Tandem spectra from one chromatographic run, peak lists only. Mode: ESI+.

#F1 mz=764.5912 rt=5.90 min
mz;Int.
184.073;152
579.536;39
623.504;98
706.534;999

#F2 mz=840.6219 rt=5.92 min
mz;Int.
184.072;103
782.568;999
840.618;272

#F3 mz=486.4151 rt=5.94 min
mz;Int.
57.073;70
99.118;77
113.132;66
141.165;119
157.092;39
169.190;100
199.097;304
253.287;350
253.309;49
353.303;590
451.408;98
468.362;33
469.384;999
469.415;267

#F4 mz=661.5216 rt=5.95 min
mz;Int.
236.227;48
264.272;163
280.251;32
280.268;42
301.145;33
502.494;276
520.512;999
600.490;185
643.516;176
644.391;32
644.525;48
661.529;845

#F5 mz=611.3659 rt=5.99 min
mz;Int.
349.138;16
355.075;16
387.115;65
443.165;22
443.190;50
499.235;449
499.274;31
555.306;368
609.435;16
611.364;999

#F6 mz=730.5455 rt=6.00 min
mz;Int.
125.000;31
184.073;999
185.076;238
712.579;83
728.259;37

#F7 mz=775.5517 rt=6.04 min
mz;Int.
717.574;900
775.543;999

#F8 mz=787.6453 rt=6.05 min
mz;Int.
184.074;179
729.583;999
729.609;139
729.640;139
787.643;282

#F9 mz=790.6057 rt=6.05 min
mz;Int.
184.072;119
649.526;36
732.551;999

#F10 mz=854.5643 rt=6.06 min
mz;Int.
184.072;30
624.239;30
671.483;72
671.518;51
795.464;203
795.525;34
854.572;999

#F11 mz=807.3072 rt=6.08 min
mz;Int.
124.999;43
184.072;999
185.075;226
804.994;82

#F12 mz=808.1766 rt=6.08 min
mz;Int.
124.999;37
184.073;999
185.076;167

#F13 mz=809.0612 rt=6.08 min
mz;Int.
124.999;37
184.073;999
185.076;177
186.077;70

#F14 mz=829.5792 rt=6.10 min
mz;Int.
624.510;81
645.483;142
646.484;806
769.473;107
770.479;999
771.569;69

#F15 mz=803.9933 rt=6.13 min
mz;Int.
184.073;690
185.076;101
621.483;291
745.479;367
758.560;41
782.569;999
783.571;947
784.573;300
801.984;34

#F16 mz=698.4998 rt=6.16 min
mz;Int.
119.086;148
547.384;31
561.381;52
681.467;999
698.500;475

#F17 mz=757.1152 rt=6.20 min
mz;Int.
184.071;999

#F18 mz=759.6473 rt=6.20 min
mz;Int.
86.097;41
125.000;92
184.073;999
184.962;41
185.075;428
496.337;38
497.342;48
757.148;173

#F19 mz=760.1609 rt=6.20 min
mz;Int.
124.999;52
184.072;999
185.076;219
186.077;31

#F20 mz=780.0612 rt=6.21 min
mz;Int.
146.983;83
184.071;341
185.074;107
597.477;316
597.517;36
721.466;336
721.497;179
721.516;79
758.570;514
759.570;999
760.567;345
760.593;145
760.617;108

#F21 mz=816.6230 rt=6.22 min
mz;Int.
184.072;104
758.565;999
816.619;225

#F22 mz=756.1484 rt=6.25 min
mz;Int.
184.071;999
185.079;108

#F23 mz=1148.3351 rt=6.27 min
mz;Int.
184.072;57
721.459;42
758.566;730
780.548;999
1148.341;322

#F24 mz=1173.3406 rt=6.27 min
mz;Int.
184.074;85
758.568;619
759.546;62
771.466;59
780.551;999
781.548;84
784.572;76
804.541;55
806.546;57
806.571;139
807.557;57
808.580;182
830.564;443
1173.341;829

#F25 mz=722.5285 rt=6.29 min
mz;Int.
266.284;38
279.267;41
359.259;999
361.271;53
364.260;563
482.266;74
581.489;353
704.505;38

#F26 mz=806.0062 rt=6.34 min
mz;Int.
184.073;527
185.071;54
601.526;111
623.496;218
746.484;155
747.476;367
747.500;46
747.526;46
747.573;681
784.542;63
784.589;999
785.573;358
785.607;313
786.592;467

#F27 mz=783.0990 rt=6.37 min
mz;Int.
125.000;38
184.072;999
758.562;38
759.570;36
780.546;50
781.554;57

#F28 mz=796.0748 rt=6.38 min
mz;Int.
146.982;38
184.072;718
528.346;39
623.492;77
624.496;49
624.516;78
747.482;170
748.496;129
784.586;999
785.589;986
786.581;36
796.063;174

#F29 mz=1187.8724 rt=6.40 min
mz;Int.
184.072;57
601.527;30
747.495;89
782.556;98
784.587;668
785.587;324
786.609;43
806.563;999
807.567;415
808.564;38
1187.860;620

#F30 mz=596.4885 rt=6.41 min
mz;Int.
57.077;44
165.089;300
207.103;835
209.148;127
225.108;175
291.156;349
309.153;154
309.172;334
309.189;103
477.394;574
561.460;865
579.435;316
579.458;999
579.480;417

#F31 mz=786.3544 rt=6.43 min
mz;Int.
125.000;31
184.073;999
185.076;290
186.077;102
784.078;46

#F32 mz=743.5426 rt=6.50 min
mz;Int.
184.073;999
185.075;172
601.515;62
602.521;659
741.205;41

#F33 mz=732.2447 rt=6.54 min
mz;Int.
184.072;999
185.076;86

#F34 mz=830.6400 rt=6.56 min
mz;Int.
184.071;104
647.503;36
771.486;52
772.582;999
830.649;208

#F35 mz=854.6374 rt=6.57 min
mz;Int.
184.071;189
769.609;118
796.580;999
796.615;260
854.641;356

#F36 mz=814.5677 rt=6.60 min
mz;Int.
184.074;296
755.495;64
758.566;999

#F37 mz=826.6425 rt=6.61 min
mz;Int.
184.073;142
768.591;999
826.639;360

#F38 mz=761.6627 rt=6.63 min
mz;Int.
86.098;40
125.000;98
184.073;999
184.962;48
185.075;414
496.337;36
497.340;46
759.159;168

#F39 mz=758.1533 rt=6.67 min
mz;Int.
124.999;32
184.073;999
185.075;34

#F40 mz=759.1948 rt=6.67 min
mz;Int.
124.999;47
184.073;999
185.076;141
186.076;32
740.599;35

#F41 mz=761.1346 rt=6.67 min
mz;Int.
125.000;50
184.074;999
185.076;30

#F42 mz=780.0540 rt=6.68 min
mz;Int.
184.073;244
478.320;114
504.330;29
504.350;79
578.497;18
578.531;36
596.539;91
639.530;47
651.432;28
651.938;93
720.501;30
720.532;40
720.564;40
780.057;999

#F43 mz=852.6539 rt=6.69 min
mz;Int.
184.075;101
794.604;999

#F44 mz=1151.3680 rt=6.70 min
mz;Int.
184.073;62
723.524;83
760.584;816
761.587;38
782.561;999
782.611;75
783.569;125
1151.371;281

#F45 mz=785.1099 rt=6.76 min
mz;Int.
124.998;32
184.073;999
185.078;87
760.610;30
782.542;88
783.602;46
785.103;31

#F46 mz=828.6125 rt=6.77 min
mz;Int.
184.073;160
770.599;113
770.627;50
770.651;6
772.551;9
772.575;16
828.606;999

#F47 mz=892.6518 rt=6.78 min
mz;Int.
184.076;73
568.579;43
751.533;33
810.574;221
810.632;34
834.559;138
834.597;999
892.657;423

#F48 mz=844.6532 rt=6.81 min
mz;Int.
184.072;107
786.598;999
844.643;270

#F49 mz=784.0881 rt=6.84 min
mz;Int.
184.073;999
185.078;55

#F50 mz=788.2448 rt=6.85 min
mz;Int.
125.000;42
184.073;999
185.076;201
186.077;38

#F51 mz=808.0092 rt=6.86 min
mz;Int.
184.073;435
185.073;58
603.538;124
625.521;306
749.508;340
786.591;464
786.626;221
787.604;999
788.580;63
788.621;254
805.993;39

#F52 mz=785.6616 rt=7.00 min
mz;Int.
125.002;42
184.072;999
185.068;132

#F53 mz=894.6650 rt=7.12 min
mz;Int.
184.073;118
763.607;47
836.618;999
876.682;40
894.670;483

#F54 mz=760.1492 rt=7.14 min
mz;Int.
125.000;35
184.073;999

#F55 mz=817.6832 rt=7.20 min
mz;Int.
184.073;181
185.078;9
465.347;21
602.595;12
741.623;10
758.546;10
758.584;23
759.542;19
759.574;25
759.635;298
789.606;11
799.663;14
799.690;13
817.675;999

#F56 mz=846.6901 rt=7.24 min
mz;Int.
184.073;126
788.614;999

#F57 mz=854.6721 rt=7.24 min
mz;Int.
184.072;110
796.617;999
854.663;245

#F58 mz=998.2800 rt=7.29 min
mz;Int.
281.052;67
341.016;70
355.067;157
371.099;110
415.039;17
429.088;146
445.122;118
503.098;45
503.114;19
720.569;20
947.190;23
963.242;46
963.268;43
998.291;999

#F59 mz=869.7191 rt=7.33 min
mz;Int.
184.073;202
810.564;39
811.600;100
811.667;999
813.625;253

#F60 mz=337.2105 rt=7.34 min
mz;Int.
59.063;999
263.232;79
279.097;35
337.210;470

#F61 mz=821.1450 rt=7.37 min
mz;Int.
184.074;624
615.571;97
636.540;49
637.550;131
638.572;242
679.559;127
761.534;540
762.575;999
762.631;125
763.569;134
763.616;148
774.553;54
807.632;65
808.616;97

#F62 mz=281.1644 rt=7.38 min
mz;Int.
65.038;45
121.029;103
122.030;37
149.022;664
150.025;818
151.029;999
205.091;95
207.093;168
281.166;277

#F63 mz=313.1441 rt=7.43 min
mz;Int.
91.057;487
149.023;999
205.081;256
205.095;52
313.144;213

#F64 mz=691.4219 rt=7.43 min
mz;Int.
301.143;217
413.261;999
691.425;252

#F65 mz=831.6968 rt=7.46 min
mz;Int.
184.073;231
773.649;346
813.682;12
831.691;999

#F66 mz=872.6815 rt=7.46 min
mz;Int.
184.072;115
814.625;999

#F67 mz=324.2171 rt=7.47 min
mz;Int.
139.012;50
149.021;406
149.030;129
205.085;228
263.973;91
279.157;681
289.173;48
324.214;999

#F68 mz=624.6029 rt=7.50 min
mz;Int.
59.062;230
95.085;43
119.091;87
135.123;69
264.291;43
301.138;92
327.253;268
407.309;89
435.340;115
491.399;59
571.544;85
571.596;63
589.515;999
607.598;87

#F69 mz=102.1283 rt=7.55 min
mz;Int.
58.070;21
60.047;684
60.084;225
102.129;999

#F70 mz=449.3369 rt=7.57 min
mz;Int.
59.063;493
419.309;552
449.336;999

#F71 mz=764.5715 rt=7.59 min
mz;Int.
101.108;11
102.129;132
495.264;16
551.327;31
579.533;47
607.388;33
663.450;170
764.570;999

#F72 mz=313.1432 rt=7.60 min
mz;Int.
71.083;179
81.071;72
91.055;999
149.022;924
205.085;379
239.240;41
296.219;91
313.146;780

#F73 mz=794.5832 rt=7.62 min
mz;Int.
86.096;11
132.111;35
132.118;13
132.138;255
184.073;96
611.618;28
614.583;132
735.516;41
735.546;77
735.595;36
735.611;52
794.594;999

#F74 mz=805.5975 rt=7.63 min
mz;Int.
143.117;77
143.155;641
184.072;52
185.075;35
385.266;186
386.275;114
420.332;26
421.311;26
664.577;50
745.476;53
805.593;999

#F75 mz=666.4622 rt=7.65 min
mz;Int.
386.142;30
441.201;19
442.215;101
496.255;70
497.281;105
498.259;24
498.283;63
552.331;21
553.321;50
553.352;39
554.337;193
609.403;60
610.401;335
666.458;999

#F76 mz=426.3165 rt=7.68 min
mz;Int.
222.026;35
264.260;102
417.327;193
426.320;999

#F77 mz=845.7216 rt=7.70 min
mz;Int.
184.072;148
787.667;999
845.712;222

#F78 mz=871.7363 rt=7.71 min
mz;Int.
184.072;140
813.682;999
871.731;173

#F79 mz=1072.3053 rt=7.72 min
mz;Int.
281.052;62
297.087;14
341.018;60
355.071;171
371.098;161
429.085;104
445.120;84
503.105;39
519.142;12
664.433;12
664.463;27
665.472;32
1037.272;127
1072.300;999

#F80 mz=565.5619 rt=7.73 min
mz;Int.
281.296;51
282.280;162
299.307;51
309.330;66
309.357;5
310.308;170
327.336;70
547.542;9
547.562;8
565.565;999

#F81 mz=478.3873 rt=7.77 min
mz;Int.
88.112;999
478.393;806

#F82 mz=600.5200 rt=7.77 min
mz;Int.
177.112;30
183.180;30
301.264;26
327.262;27
383.309;603
383.339;58
411.351;97
415.255;46
439.380;403
565.495;124
565.513;308
583.547;72
600.516;999

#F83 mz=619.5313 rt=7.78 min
mz;Int.
261.223;31
339.279;88
339.299;237
601.515;999
619.533;828

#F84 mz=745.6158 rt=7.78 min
mz;Int.
184.067;39
392.398;57
586.579;288
586.599;156
604.598;999
684.542;101
727.587;52
727.614;207
745.610;746

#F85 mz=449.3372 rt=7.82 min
mz;Int.
59.063;382
449.337;999

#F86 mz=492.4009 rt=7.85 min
mz;Int.
60.088;29
100.115;37
102.129;786
279.157;62
391.276;91
391.293;64
410.434;477
410.464;65
475.294;121
475.312;121
492.405;999

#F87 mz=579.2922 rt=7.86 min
mz;Int.
301.140;999
579.285;221

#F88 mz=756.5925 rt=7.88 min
mz;Int.
184.076;21
322.355;18
335.322;13
337.272;217
365.307;13
370.351;13
420.320;129
460.265;18
551.519;9
615.544;10
615.575;83
671.045;8
671.531;8
756.588;999

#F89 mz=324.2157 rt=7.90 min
mz;Int.
88.108;102
149.021;588
205.084;493
279.161;999
324.217;490

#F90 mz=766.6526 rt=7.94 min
mz;Int.
102.131;21
103.133;9
184.069;20
264.271;145
581.545;39
581.566;49
586.593;110
604.596;29
665.469;45
749.481;32
766.646;999

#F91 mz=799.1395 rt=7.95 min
mz;Int.
391.275;999

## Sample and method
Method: positive mode QTOF
Run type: pooled QC
Study: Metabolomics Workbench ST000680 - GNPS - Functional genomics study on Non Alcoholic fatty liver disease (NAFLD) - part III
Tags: Metabolomics Workbench, ST000680, MS analysis
MassIVE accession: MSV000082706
